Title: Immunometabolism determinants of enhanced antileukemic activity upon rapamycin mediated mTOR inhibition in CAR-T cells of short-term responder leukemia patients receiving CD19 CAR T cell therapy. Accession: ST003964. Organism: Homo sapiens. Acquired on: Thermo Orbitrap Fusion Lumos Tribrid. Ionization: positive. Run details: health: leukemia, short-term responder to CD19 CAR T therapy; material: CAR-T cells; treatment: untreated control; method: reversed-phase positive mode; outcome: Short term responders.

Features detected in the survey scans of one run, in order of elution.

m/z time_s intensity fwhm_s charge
545.3440 867 5.9e5 4 -
320.1706 867 5.0e5 38 -
515.2830 867 4.5e5 121 -
475.2516 867 4.5e5 8 -
200.2009 867 4.3e5 11 -
449.2891 867 4.2e5 16 -
568.3359 867 4.2e5 6 -
299.1619 867 4.1e5 3 -
281.2111 867 4.0e5 5 -
469.2790 867 3.7e5 3 -
365.1571 867 3.4e5 6 -
313.2012 867 3.1e5 9 -
185.1174 867 3.0e5 4 -
531.4079 867 9.1e5 26 -
616.4597 867 7.1e5 12 -
267.2320 867 5.8e5 27 -
293.2114 867 4.6e5 33 -
534.3275 867 4.5e5 4 -
203.1431 867 3.6e5 5 -
532.3851 868 4.8e5 5 -
105.9536 868 4.2e5 6 -
286.2378 868 4.0e5 3 -
444.3322 868 6.6e5 13 -
255.2319 868 4.5e5 13 -
449.3254 868 3.4e5 6 -
407.3151 868 2.9e5 5 -
556.3033 869 1.3e6 5 -
219.1746 869 6.1e5 3 -
147.9837 869 5.8e5 14 -
488.3582 869 5.7e5 11 -
472.3635 869 5.2e5 23 -
357.3001 869 3.8e5 6 -
155.0703 869 3.4e5 5 -
593.9440 870 1.2e6 12 2
367.2841 870 8.8e5 9 -
381.2999 870 8.7e5 8 -
489.2306 870 6.4e5 35 -
289.1648 870 4.7e5 7 -
569.2936 870 4.6e5 6 -
153.0546 870 4.1e5 24 -
379.1732 870 4.0e5 4 -
221.1174 870 3.8e5 15 -
465.2846 870 4.7e5 10 -
495.2570 870 4.4e5 6 -
291.2684 870 2.9e5 6 -
115.9640 871 6.9e5 159 -
360.3109 871 6.2e5 13 -
398.3266 871 6.1e5 5 -
411.2744 871 5.0e5 17 -
291.2307 871 4.8e5 6 -
555.2778 871 4.7e5 13 -
346.1859 871 4.3e5 11 -
395.2427 871 4.0e5 6 -
196.0055 871 3.9e5 4 -
191.1794 871 3.6e5 4 -
354.3366 871 1.5e6 4 -
394.3293 871 9.9e5 4 -
349.2731 871 6.4e5 18 -
258.2429 871 5.9e5 7 -
806.5684 871 5.3e5 66 -
365.2680 871 5.1e5 33 -
343.2114 871 3.5e5 3 -
477.3561 871 3.5e5 2 -
475.2144 871 3.3e5 5 -
467.2255 871 3.3e5 9 -
480.2805 871 3.3e5 6 -
149.0233 872 1.8e6 5 -
214.2165 872 5.3e5 5 -
321.2789 872 5.2e5 16 -
649.4010 872 5.2e5 30 -
573.2883 872 5.1e5 34 -
197.1536 872 3.5e5 4 -
318.2274 872 3.3e5 6 -
279.1591 872 2.1e6 5 1
259.1693 872 1.2e6 5 -
363.2894 872 4.9e5 29 -
412.3424 872 4.6e5 8 -
111.0440 872 3.9e5 23 -
550.3222 872 3.7e5 10 -
813.6844 873 1.2e6 73 -
299.1855 873 4.1e5 53 -
279.1954 873 3.8e5 9 -
421.2936 873 3.6e5 10 -
451.2311 873 3.5e5 6 -
342.3002 874 1.2e6 9 -
515.2464 874 5.3e5 8 -
340.3208 874 5.1e5 4 -
482.4567 874 4.1e5 6 -
815.6972 874 4.1e5 17 -
347.2564 874 3.8e5 4 -
527.2842 874 3.7e5 8 -
143.9589 874 3.6e5 5 -
444.2954 874 3.5e5 9 -
508.2753 874 3.2e5 7 -
571.4292 874 1.4e6 12 2
307.2635 874 7.3e5 29 -
465.4302 874 7.0e5 20 -
325.2739 874 6.6e5 25 -
355.0700 874 5.7e5 11 -
366.3002 874 5.5e5 9 -
281.0510 874 4.6e5 3 -
223.0638 875 2.0e6 4 -
389.1118 875 1.5e6 4 1
549.4161 875 1.2e6 8 2
299.0619 875 1.0e6 4 -
248.0590 875 6.4e5 4 -
149.0448 875 5.1e5 3 -
171.1492 875 4.5e5 23 -
327.2167 875 4.4e5 16 -
459.2576 875 4.1e5 8 -
371.1012 875 1.4e6 5 -
363.2195 875 5.1e5 5 -
277.1797 875 4.8e5 7 -
468.2805 875 3.4e5 7 -
420.2230 875 3.3e5 7 -
337.2015 876 5.4e5 13 -
290.1965 876 4.3e5 7 -
100.0137 876 4.1e5 8 -
387.2374 876 3.9e5 7 -
321.2423 876 3.4e5 4 -
177.0911 876 3.4e5 6 -
395.1677 877 3.7e5 7 -
480.3087 877 1.1e6 5 1
223.9886 877 7.5e5 134 -
425.3265 877 5.6e5 10 -
481.2790 877 4.4e5 27 -
549.3775 877 4.2e5 6 -
439.1943 877 3.7e5 7 -
285.1319 877 3.4e5 4 -
530.3243 878 2.0e6 4 1
486.3791 878 5.4e5 42 -
489.2309 878 4.9e5 19 -
499.2893 878 4.7e5 8 -
265.2527 878 4.7e5 4 -
389.3052 878 4.5e5 5 -
351.2529 878 4.2e5 4 -
222.1491 878 4.2e5 21 -
203.1430 878 3.8e5 5 -
415.2324 878 3.7e5 28 -
291.1958 878 3.5e5 4 -
650.4053 878 3.4e5 6 -
283.2632 878 9.5e5 8 -
365.3048 878 7.4e5 32 -
344.2067 878 4.7e5 29 -
442.3529 878 4.5e5 8 -
366.2122 879 3.9e5 9 -
430.2436 879 3.7e5 12 -
493.3512 879 3.4e5 11 -
471.2578 879 3.1e5 4 -
393.2998 880 7.0e5 46 -
365.2338 880 5.5e5 16 -
253.2163 880 4.8e5 5 -
467.3007 880 4.4e5 13 -
307.1529 880 4.0e5 14 -
431.1890 880 3.1e5 6 -
154.9902 880 1.1e6 79 -
359.1678 880 4.7e5 3 -
393.2639 880 4.6e5 3 -
196.0055 880 3.9e5 8 -
555.2777 880 3.8e5 6 -
214.2530 880 3.8e5 14 -
491.3359 880 3.4e5 5 -
810.5990 881 1.0e6 82 -
111.5218 881 8.8e5 22 -
391.2829 881 8.6e5 8 -
785.5881 881 7.0e5 61 -
122.1013 881 5.9e5 8 -
571.3094 881 4.5e5 8 -
337.2739 881 2.1e6 9 1
808.5837 881 1.8e6 93 -
758.5685 881 1.4e6 82 1
822.5635 881 1.3e6 34 1
826.5949 881 1.3e6 48 -
772.5488 881 1.1e6 74 -
351.2894 881 7.1e5 16 -
309.1313 881 5.9e5 107 -
333.2789 881 5.4e5 6 -
556.3035 881 4.8e5 2 -
573.2885 881 4.7e5 7 -
263.1642 881 3.7e5 4 -
485.2359 881 3.7e5 3 -
337.2370 881 3.7e5 8 -
191.1795 881 3.2e5 9 -
812.6158 882 1.4e6 62 -
395.2774 882 9.7e5 9 -
369.2998 882 8.8e5 8 -
414.3580 882 7.3e5 9 -
480.3355 882 6.9e5 3 -
527.4026 882 6.7e5 9 2
411.2749 882 5.6e5 16 -
343.2112 882 5.4e5 11 -
429.2101 882 5.0e5 41 -
467.2253 882 4.6e5 5 -
353.2687 882 4.6e5 14 -
194.1175 882 4.3e5 13 -
427.1942 882 4.2e5 4 -
185.1173 882 4.2e5 20 -
520.3122 882 4.1e5 7 -
194.0093 882 1.6e6 4 -
814.6873 882 7.6e5 53 -
379.2836 882 4.9e5 22 -
437.2550 882 4.9e5 24 -
165.1274 882 4.2e5 16 -
465.2470 882 3.8e5 5 -
302.1600 882 3.8e5 16 -
299.1854 882 3.7e5 3 -
192.1020 882 3.3e5 3 -
784.5839 883 1.6e6 64 -
471.2201 883 6.0e5 143 -
156.9906 883 5.7e5 29 -
505.3896 883 5.3e5 9 -
167.0703 883 4.8e5 33 -
295.1158 883 4.7e5 27 -
465.2846 883 4.5e5 10 -
369.1250 883 6.5e5 4 -
854.5827 883 5.7e5 4 -
811.6033 883 5.4e5 45 -
285.1324 883 4.5e5 10 -
221.1174 883 4.2e5 5 -
544.4208 883 3.6e5 6 -
787.6697 884 6.1e5 69 -
428.3372 884 5.5e5 52 -
361.3102 884 5.5e5 2 -
224.0565 884 5.3e5 2 -
359.1683 884 4.5e5 6 -
415.2319 884 3.9e5 4 -
492.3170 884 3.3e5 5 -
456.2807 884 3.3e5 3 -
810.5569 885 7.7e5 5 -
149.6149 885 6.8e5 6 -
335.2208 885 5.7e5 11 -
258.1700 885 4.5e5 9 -
409.1836 885 4.5e5 8 -
395.2428 885 4.0e5 7 -
548.3435 885 3.4e5 6 -
512.3066 885 3.2e5 6 -
299.2584 885 1.9e6 6 -
766.5313 885 9.4e5 6 -
281.2475 885 8.9e5 9 -
226.1592 885 6.2e5 4 -
265.1798 885 4.5e5 18 -
177.0909 885 3.9e5 3 -
536.3072 885 3.8e5 5 -
321.1686 885 3.5e5 4 -
370.3314 886 7.5e5 9 -
825.5826 886 6.1e5 66 -
149.6088 887 1.1e6 5 -
491.3734 887 6.9e5 10 -
477.2305 887 5.3e5 89 -
407.2432 887 4.8e5 16 -
323.2945 887 4.6e5 9 -
393.2638 887 4.2e5 5 -
400.3423 887 3.8e5 6 -
405.3364 887 3.7e5 9 -
107.0855 887 3.6e5 3 -
399.2509 887 3.4e5 5 -
722.5049 887 1.1e6 7 1
377.3050 887 5.9e5 27 -
227.2007 887 5.4e5 23 -
451.2700 887 3.7e5 4 -
782.5689 888 2.0e6 87 -
678.4788 888 1.3e6 5 -
824.5789 888 1.2e6 90 -
413.1786 888 5.4e5 33 -
482.2960 888 5.2e5 6 -
500.3948 888 4.6e5 14 -
277.1796 888 4.4e5 10 -
523.3262 888 3.8e5 8 -
203.1430 888 3.6e5 6 -
207.1015 888 3.4e5 4 -
776.2330 888 3.3e5 6 -
809.5873 888 1.1e6 52 -
430.3528 888 8.5e5 15 -
149.6041 888 6.7e5 6 -
685.4351 888 5.5e5 8 -
815.6959 888 4.9e5 9 -
550.3225 888 4.9e5 15 -
797.5497 888 4.7e5 10 -
411.2377 888 4.6e5 8 -
381.3000 888 4.3e5 6 -
485.2363 888 4.2e5 4 -
100.0139 888 4.2e5 6 -
444.2957 888 3.9e5 8 -
528.3012 888 3.3e5 4 -
780.5537 889 9.6e5 72 -
634.4527 889 9.3e5 7 1
435.3092 889 6.2e5 58 -
406.2802 889 4.7e5 8 -
451.3420 889 4.6e5 6 -
499.2893 889 4.4e5 5 -
137.0597 889 4.3e5 8 -
366.2123 889 4.2e5 15 -
287.1486 889 3.8e5 6 -
590.4266 889 1.0e6 4 -
263.1641 889 4.5e5 6 -
439.2704 889 4.4e5 8 -
199.0965 889 4.3e5 4 -
153.1274 889 3.9e5 8 -
384.3473 890 1.3e6 8 -
361.2718 890 6.3e5 4 -
194.1176 890 4.6e5 4 -
502.3741 891 8.0e5 13 -
243.1228 891 5.8e5 70 -
307.1530 891 4.8e5 8 -
451.2314 891 4.7e5 4 -
414.3580 891 4.3e5 6 -
321.2790 891 2.1e6 7 1
356.3159 891 1.2e6 5 -
546.4003 891 1.2e6 5 1
539.1287 891 9.7e5 4 -
628.1949 891 6.0e5 11 -
534.3276 891 5.8e5 23 -
1073.3072 891 4.7e5 8 1
347.2944 891 4.4e5 9 -
393.2286 891 4.4e5 6 -
409.3313 891 4.1e5 5 -
496.3117 891 3.7e5 8 -
412.3424 892 6.2e5 9 -
368.3159 892 1.1e6 6 -
449.3253 892 5.0e5 7 -
544.4211 892 4.3e5 8 -
459.2574 892 4.2e5 12 -
276.1807 892 4.2e5 6 -
379.1731 892 4.0e5 10 -
440.3736 893 5.5e5 11 -
357.1522 893 5.5e5 88 -
423.2751 893 5.0e5 14 -
472.3633 893 4.9e5 20 -
314.1963 893 4.9e5 8 -
151.1481 893 4.8e5 51 -
328.2117 893 4.8e5 6 -
291.1957 893 4.5e5 5 -
420.2231 893 4.3e5 14 -
309.2792 893 4.0e5 9 -
369.1521 893 3.8e5 7 -
531.2781 893 3.7e5 6 -
458.3477 894 6.3e5 12 -
414.3216 894 6.1e5 16 -
789.6124 894 6.1e5 38 -
443.2633 894 4.9e5 95 -
539.2832 894 4.8e5 8 -
533.2569 894 4.6e5 21 -
207.0176 894 4.4e5 7 -
374.2903 894 4.3e5 4 -
777.5754 894 4.1e5 5 -
340.1963 894 3.8e5 5 -
756.5539 894 2.1e6 41 -
403.2326 894 1.3e6 4 -
221.1538 894 5.9e5 75 -
455.2644 894 4.7e5 25 -
112.5196 894 4.3e5 5 -
379.2116 894 4.1e5 4 -
421.2613 894 4.0e5 4 -
572.3352 895 8.1e5 8 -
299.0620 895 6.1e5 10 -
417.2101 895 5.7e5 75 -
339.2165 895 5.1e5 21 -
521.1181 896 1.8e6 4 1
355.0699 896 1.6e6 9 -
556.1551 896 1.2e6 5 1
248.0590 896 6.2e5 11 -
349.2002 896 5.2e5 4 -
335.2211 896 5.0e5 4 -
344.2430 896 5.0e5 22 -
732.5480 897 1.1e6 6 -
558.3185 897 8.8e5 4 -
515.2830 897 5.8e5 26 -
327.2166 897 5.4e5 16 -
111.0440 897 4.4e5 12 -
688.5206 897 1.8e6 5 1
827.5987 897 7.6e5 53 -
696.4748 897 6.1e5 15 -
174.9569 897 4.8e5 5 -
229.1435 897 4.3e5 3 -
323.2946 898 4.6e5 7 -
180.1020 898 4.1e5 6 -
226.1804 898 3.8e5 6 -
679.4481 898 1.4e6 14 1
783.5724 898 1.2e6 74 -
706.4523 898 1.1e6 4 -
682.4873 898 4.8e5 6 -
542.4054 898 4.8e5 8 -
423.3474 898 4.4e5 3 -
477.3360 898 4.3e5 3 -
283.1905 898 4.3e5 11 -
289.1648 898 4.3e5 11 -
518.3328 898 4.2e5 6 -
279.0930 898 3.5e5 5 -
565.5667 899 9.5e5 32 -
458.3842 899 9.1e5 51 -
424.2546 899 8.1e5 22 -
470.3840 899 6.8e5 34 -
406.2800 899 6.8e5 9 -
453.3576 899 6.4e5 18 -
407.3157 899 6.4e5 6 -
522.3274 899 6.0e5 10 -
435.3471 899 5.7e5 31 -
534.3277 899 5.0e5 4 -
395.1678 899 5.0e5 5 -
520.3118 899 4.9e5 9 -
